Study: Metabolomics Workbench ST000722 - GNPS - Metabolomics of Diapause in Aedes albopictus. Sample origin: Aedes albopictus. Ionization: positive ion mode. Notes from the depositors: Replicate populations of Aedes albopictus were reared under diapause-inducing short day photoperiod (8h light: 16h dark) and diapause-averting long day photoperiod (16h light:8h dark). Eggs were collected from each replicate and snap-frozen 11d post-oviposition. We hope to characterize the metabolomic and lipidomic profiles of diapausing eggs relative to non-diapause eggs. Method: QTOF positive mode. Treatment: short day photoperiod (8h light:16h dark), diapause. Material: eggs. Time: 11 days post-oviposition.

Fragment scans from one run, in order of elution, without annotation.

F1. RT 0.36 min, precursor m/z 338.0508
Peak|mass|height
1|71.038|20
2|73.034|4
3|88.063|20
4|90.062|4
5|105.090|5
6|107.089|3
7|116.071|2
8|119.068|4
9|124.040|4
10|141.066|4
11|147.061|3
12|165.076|6
13|175.120|3
14|177.043|90
15|179.040|100
16|192.112|3
17|194.071|7
18|196.066|4
19|230.049|7
20|232.041|8
21|283.047|8
22|285.046|18
23|303.194|3
24|303.216|12
25|308.100|3
26|320.138|2
27|321.229|17
28|323.115|4

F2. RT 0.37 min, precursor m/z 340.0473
Peak|mass|height
1|71.037|9
2|73.036|8
3|88.063|12
4|90.059|7
5|107.086|5
6|126.037|5
7|173.080|5
8|177.043|26
9|179.039|100
10|181.038|44
11|190.082|5
12|196.072|6
13|207.172|9
14|208.133|7
15|217.108|6
16|219.118|6
17|220.130|5
18|232.040|9
19|234.034|11
20|285.047|11
21|287.042|19
22|322.104|5
23|322.162|5
24|323.123|6
25|323.140|7
26|323.158|9
27|323.205|8
28|323.227|7

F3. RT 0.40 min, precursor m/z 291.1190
Peak|mass|height
1|96.926|100
2|114.892|7
3|116.890|8
4|192.988|8
5|193.003|6
6|208.970|10
7|209.015|5
8|209.064|5
9|276.168|11
10|291.118|74

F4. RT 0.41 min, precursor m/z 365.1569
Peak|mass|height
1|112.895|15
2|114.894|1
3|136.938|3
4|138.935|2
5|165.969|1
6|166.949|8
7|168.949|7
8|203.055|1
9|206.982|1
10|209.014|1
11|234.920|1
12|236.907|1
13|264.925|2
14|265.074|1
15|266.925|5
16|267.009|1
17|267.045|1
18|267.099|6
19|267.138|1
20|291.078|1
21|305.059|1
22|365.159|100

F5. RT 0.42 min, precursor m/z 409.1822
Peak|mass|height
1|112.895|19
2|114.893|42
3|136.939|21
4|138.937|4
5|210.870|6
6|212.870|24
7|212.971|24
8|234.917|11
9|236.914|3
10|308.849|12
11|310.847|85
12|310.948|13
13|311.127|4
14|409.183|100

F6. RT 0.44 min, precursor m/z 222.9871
Peak|mass|height
1|81.068|1
2|93.033|1
3|120.082|1
4|120.962|1
5|121.029|2
6|122.926|1
7|124.921|2
8|136.939|1
9|138.937|2
10|138.952|1
11|140.936|8
12|149.023|17
13|177.055|4
14|204.973|2
15|205.084|1
16|205.124|2
17|222.988|100

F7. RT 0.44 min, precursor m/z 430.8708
Peak|mass|height
1|136.939|92
2|234.917|100
3|332.894|70
4|430.871|24

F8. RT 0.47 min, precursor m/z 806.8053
Peak|mass|height
1|136.938|6
2|218.945|6
3|234.916|25
4|316.844|2
5|316.918|22
6|331.845|2
7|332.894|52
8|414.899|26
9|421.164|1
10|425.147|3
11|430.872|10
12|512.811|2
13|512.834|2
14|512.874|48
15|513.014|2
16|513.084|3
17|528.848|32
18|610.763|2
19|610.851|68
20|610.942|2
21|610.988|2
22|626.824|36
23|708.723|3
24|708.760|3
25|708.829|18
26|708.963|6
27|746.758|3
28|806.802|100

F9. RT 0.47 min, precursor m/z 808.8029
Peak|mass|height
1|136.938|8
2|234.914|20
3|236.915|8
4|316.918|17
5|318.919|9
6|332.897|32
7|334.890|21
8|356.858|9
9|414.890|9
10|416.894|15
11|425.138|6
12|430.871|9
13|432.876|8
14|454.828|11
15|512.873|21
16|514.841|14
17|514.870|26
18|528.847|15
19|530.853|10
20|610.853|18
21|612.846|60
22|626.814|11
23|628.832|17
24|650.785|7
25|710.827|19
26|711.017|6
27|748.768|33
28|808.803|100

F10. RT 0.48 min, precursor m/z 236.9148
Peak|mass|height
1|136.940|58
2|138.938|100
3|176.875|7
4|236.916|38

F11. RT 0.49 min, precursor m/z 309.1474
Peak|mass|height
1|112.895|79
2|136.939|20
3|210.871|28
4|225.121|5
5|234.910|7
6|235.052|4
7|273.107|2
8|273.176|2
9|291.191|5
10|291.230|4
11|309.144|100

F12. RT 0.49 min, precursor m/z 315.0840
Peak|mass|height
1|91.056|1
2|116.891|2
3|119.049|1
4|123.082|1
5|136.938|1
6|147.080|6
7|155.082|1
8|196.958|1
9|211.144|2
10|213.134|1
11|216.968|1
12|232.895|1
13|232.958|2
14|233.034|8
15|233.077|1
16|237.192|1
17|255.005|1
18|261.223|1
19|269.186|3
20|270.849|1
21|279.184|1
22|279.230|5
23|297.172|2
24|297.189|5
25|297.244|2
26|298.203|3
27|298.235|2
28|315.085|100

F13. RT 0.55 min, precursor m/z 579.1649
Peak|mass|height
1|481.188|100
2|579.164|15

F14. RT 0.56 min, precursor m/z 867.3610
Peak|mass|height
1|425.136|41
2|453.167|62
3|481.189|100
4|867.366|39

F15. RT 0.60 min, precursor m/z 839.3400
Peak|mass|height
1|425.136|30
2|453.167|100
3|839.342|16

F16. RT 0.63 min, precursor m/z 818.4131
Peak|mass|height
1|119.086|10
2|135.079|2
3|267.126|2
4|281.138|4
5|387.181|23
6|404.206|18
7|415.212|100
8|432.238|70
9|818.409|53

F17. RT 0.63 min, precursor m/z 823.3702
Peak|mass|height
1|409.162|22
2|437.194|100
3|453.163|8
4|823.368|60

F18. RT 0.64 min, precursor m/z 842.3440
Peak|mass|height
1|425.132|5
2|426.139|12
3|427.135|30
4|428.138|21
5|453.168|23
6|454.173|41
7|455.168|100
8|456.172|85
9|842.348|68

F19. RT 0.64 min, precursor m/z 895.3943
Peak|mass|height
1|453.167|100
2|481.189|90
3|895.392|45

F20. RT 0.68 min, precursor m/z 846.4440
Peak|mass|height
1|119.085|9
2|135.080|2
3|281.138|5
4|415.211|100
5|432.239|55
6|846.443|39

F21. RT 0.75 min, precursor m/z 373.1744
Peak|mass|height
1|59.062|86
2|88.113|3
3|119.050|2
4|133.099|3
5|252.154|3
6|271.937|2
7|278.180|2
8|278.232|2
9|299.157|4
10|317.190|2
11|319.241|2
12|320.269|3
13|338.211|4
14|338.283|7
15|341.174|3
16|355.172|3
17|355.216|3
18|355.279|4
19|356.114|7
20|356.228|3
21|356.281|8
22|357.215|20
23|358.216|3
24|373.176|100

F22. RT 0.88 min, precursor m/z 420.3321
Peak|mass|height
1|89.062|4
2|95.089|9
3|121.104|5
4|133.083|4
5|135.118|11
6|150.025|4
7|153.129|4
8|171.134|4
9|191.182|17
10|195.126|40
11|209.123|5
12|213.129|9
13|239.141|4
14|253.222|8
15|313.009|15
16|325.038|7
17|339.248|4
18|355.080|6
19|360.187|4
20|385.247|5
21|385.298|5
22|385.313|7
23|385.347|5
24|403.135|5
25|403.160|9
26|403.234|11
27|403.257|5
28|420.331|100

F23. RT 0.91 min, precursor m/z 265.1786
Peak|mass|height
1|57.070|8
2|83.049|12
3|86.094|5
4|107.087|11
5|121.028|10
6|127.118|6
7|143.085|3
8|144.065|5
9|149.024|100
10|191.069|11
11|205.082|14
12|205.094|8
13|205.152|20
14|205.163|5
15|205.175|6
16|212.134|3
17|223.115|6
18|233.150|31
19|247.213|8

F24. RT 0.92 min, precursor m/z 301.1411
Peak|mass|height
1|67.055|1
2|123.117|1
3|180.980|1
4|185.129|1
5|199.145|1
6|240.232|29
7|240.994|1
8|255.213|1
9|301.141|100

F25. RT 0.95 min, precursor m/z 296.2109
Peak|mass|height
1|121.028|2
2|149.023|100
3|205.086|20
4|222.121|3
5|223.121|5
6|279.159|28
7|296.213|4

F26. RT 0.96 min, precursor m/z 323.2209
Peak|mass|height
1|71.086|9
2|85.066|7
3|123.084|7
4|131.091|7
5|133.100|9
6|137.096|8
7|145.102|8
8|151.114|11
9|173.099|10
10|175.111|16
11|179.104|20
12|193.121|21
13|207.138|9
14|219.018|8
15|235.137|8
16|245.193|9
17|251.142|6
18|255.179|8
19|262.218|11
20|262.979|13
21|263.135|29
22|273.180|24
23|291.196|100
24|291.209|19
25|305.183|9
26|305.206|7
27|305.242|46
28|305.299|10

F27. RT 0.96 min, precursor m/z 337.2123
Peak|mass|height
1|59.063|73
2|161.095|2
3|165.056|2
4|175.119|2
5|203.103|3
6|221.116|6
7|256.216|3
8|277.103|3
9|279.095|3
10|284.224|2
11|302.217|7
12|318.905|1
13|320.227|4
14|337.214|100

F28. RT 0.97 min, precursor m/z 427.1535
Peak|mass|height
1|59.063|1
2|180.094|1
3|197.044|1
4|213.071|4
5|214.085|1
6|286.244|4
7|304.129|2
8|336.103|11
9|410.320|2
10|427.155|100

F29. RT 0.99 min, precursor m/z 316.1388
Peak|mass|height
1|57.070|3
2|69.071|3
3|81.072|4
4|95.084|5
5|123.117|4
6|135.118|4
7|137.093|3
8|147.115|5
9|161.130|6
10|175.147|5
11|179.144|4
12|211.150|3
13|212.238|7
14|221.186|4
15|235.245|3
16|245.226|11
17|249.181|7
18|253.253|5
19|256.962|5
20|257.243|3
21|263.200|4
22|263.237|13
23|267.196|9
24|281.246|100
25|298.246|3
26|299.212|4
27|299.258|45
28|316.135|18

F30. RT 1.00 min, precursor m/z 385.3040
Peak|mass|height
1|59.062|7
2|88.112|2
3|264.318|2
4|265.147|100
5|303.121|3
6|325.168|27
7|325.207|2
8|367.294|4
9|368.285|3
10|368.387|8
11|385.309|29

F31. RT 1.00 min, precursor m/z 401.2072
Peak|mass|height
1|59.062|51
2|88.112|12
3|89.113|2
4|240.146|1
5|272.156|2
6|281.165|3
7|303.106|1
8|319.120|3
9|334.245|2
10|343.197|1
11|384.296|1
12|401.206|100

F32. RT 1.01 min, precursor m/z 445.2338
Peak|mass|height
1|59.062|9
2|101.056|1
3|102.129|3
4|103.127|3
5|157.046|2
6|195.149|1
7|265.152|16
8|301.142|2
9|325.104|1
10|325.171|4
11|333.089|1
12|385.206|6
13|385.224|2
14|387.174|2
15|401.156|2
16|428.262|1
17|428.375|2
18|445.236|100

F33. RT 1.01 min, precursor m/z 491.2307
Peak|mass|height
1|59.063|22
2|265.009|3
3|265.148|100
4|377.331|16
5|431.162|6
6|455.000|4
7|455.355|4
8|473.260|7
9|474.317|10

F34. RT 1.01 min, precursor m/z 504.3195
Peak|mass|height
1|89.060|4
2|118.044|2
3|133.079|9
4|151.096|2
5|174.115|3
6|239.149|13
7|239.169|3
8|407.341|100
9|414.838|4
10|422.163|3
11|424.362|90
12|445.105|4
13|469.373|3
14|487.293|4
15|487.313|3

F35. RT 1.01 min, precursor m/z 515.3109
Peak|mass|height
1|59.062|9
2|100.117|1
3|101.105|1
4|141.090|2
5|147.116|1
6|230.244|1
7|231.259|5
8|267.104|6
9|289.143|1
10|289.158|1
11|301.138|4
12|395.131|2
13|416.219|2
14|455.159|7
15|457.324|6
16|480.322|2
17|498.350|3
18|498.444|3
19|515.307|100

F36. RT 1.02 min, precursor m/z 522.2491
Peak|mass|height
1|105.069|18
2|119.049|8
3|129.055|3
4|265.106|12
5|325.110|3
6|337.263|4
7|337.279|4
8|381.236|6
9|385.157|9
10|385.173|4
11|393.092|2
12|479.220|9
13|505.224|100
14|522.256|94

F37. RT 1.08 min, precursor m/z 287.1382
Peak|mass|height
1|59.062|2
2|89.114|1
3|100.078|2
4|121.102|3
5|135.078|2
6|141.126|1
7|171.075|5
8|171.146|12
9|203.134|8
10|203.148|6
11|238.187|3
12|245.140|6
13|245.151|3
14|252.197|5
15|269.191|10
16|269.229|5
17|270.214|19
18|270.234|3
19|270.252|19
20|287.137|100

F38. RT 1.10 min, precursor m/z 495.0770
Peak|mass|height
1|86.097|2
2|124.999|3
3|184.073|78
4|185.075|21
5|404.018|10
6|477.317|7
7|495.076|100

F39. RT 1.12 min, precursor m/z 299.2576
Peak|mass|height
1|57.076|7
2|59.063|6
3|81.071|15
4|96.953|5
5|109.068|5
6|130.939|37
7|151.023|6
8|153.008|6
9|163.151|3
10|187.003|100
11|196.915|7
12|197.136|14
13|239.197|15
14|243.065|8
15|243.079|11
16|245.232|11
17|263.236|24
18|267.190|4
19|281.181|4
20|281.248|99
21|282.173|8
22|282.180|20

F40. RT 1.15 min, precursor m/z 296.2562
Peak|mass|height
1|57.072|4
2|121.027|3
3|149.022|100
4|205.084|12
5|223.095|2
6|279.158|26
7|296.256|4

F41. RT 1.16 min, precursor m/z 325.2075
Peak|mass|height
1|56.966|2
2|59.062|8
3|135.079|2
4|149.027|5
5|177.086|2
6|265.147|100
7|265.212|2
8|266.141|4
9|275.211|5
10|293.214|41
11|307.221|6
12|308.237|4

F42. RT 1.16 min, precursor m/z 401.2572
Peak|mass|height
1|59.063|68
2|83.087|11
3|85.026|13
4|86.031|30
5|87.031|15
6|88.112|55
7|101.102|8
8|103.105|12
9|103.120|8
10|110.073|17
11|149.029|24
12|199.073|95
13|200.076|28
14|201.076|56
15|253.099|25
16|271.159|30
17|272.150|33
18|281.175|27
19|299.165|21
20|300.165|100
21|301.172|76
22|319.117|32
23|341.112|29
24|341.263|15
25|369.237|23
26|383.349|16
27|384.251|23
28|384.274|31

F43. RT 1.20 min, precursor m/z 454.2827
Peak|mass|height
1|311.258|27
2|312.261|22
3|313.264|100
4|413.270|2
5|436.263|8
6|454.284|96

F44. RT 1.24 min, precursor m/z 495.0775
Peak|mass|height
1|86.097|1
2|104.108|2
3|105.109|1
4|125.000|1
5|180.091|1
6|184.073|28
7|185.075|8
8|214.079|1
9|302.113|1
10|372.047|1
11|404.022|8
12|477.316|6
13|495.077|100

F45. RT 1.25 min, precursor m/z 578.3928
Peak|mass|height
1|184.074|23
2|516.233|2
3|520.339|100
4|578.394|16

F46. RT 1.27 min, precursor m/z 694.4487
Peak|mass|height
1|184.073|26
2|502.326|3
3|520.338|91
4|579.533|28
5|614.453|2
6|614.490|7
7|634.169|3
8|694.453|100

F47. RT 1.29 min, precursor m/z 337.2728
Peak|mass|height
1|59.063|100
2|81.071|2
3|279.091|7
4|337.275|41

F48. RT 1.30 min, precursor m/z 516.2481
Peak|mass|height
1|104.107|10
2|146.980|8
3|179.983|2
4|311.256|12
5|319.200|3
6|413.209|4
7|455.189|41
8|457.233|100
9|473.202|6
10|516.242|65

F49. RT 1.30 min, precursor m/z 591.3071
Peak|mass|height
1|59.063|4
2|89.060|4
3|121.070|2
4|131.079|2
5|133.085|6
6|134.091|2
7|177.111|7
8|178.113|3
9|247.208|3
10|248.207|5
11|265.166|2
12|291.227|3
13|291.241|2
14|292.236|8
15|313.236|4
16|335.252|2
17|336.262|4
18|447.272|4
19|448.262|12
20|470.164|4
21|531.218|5
22|573.406|4
23|574.405|90
24|591.308|100

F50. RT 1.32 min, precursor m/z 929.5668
Peak|mass|height
1|311.262|5
2|337.274|22
3|391.223|1
4|434.267|4
5|452.277|17
6|478.293|29
7|542.330|2
8|868.506|1
9|911.540|1
10|929.571|100

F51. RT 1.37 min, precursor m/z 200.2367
Peak|mass|height
1|54.986|8
2|56.963|2
3|57.072|3
4|71.956|3
5|98.975|100
6|140.003|13
7|158.996|6
8|159.010|4
9|159.033|14
10|200.236|76
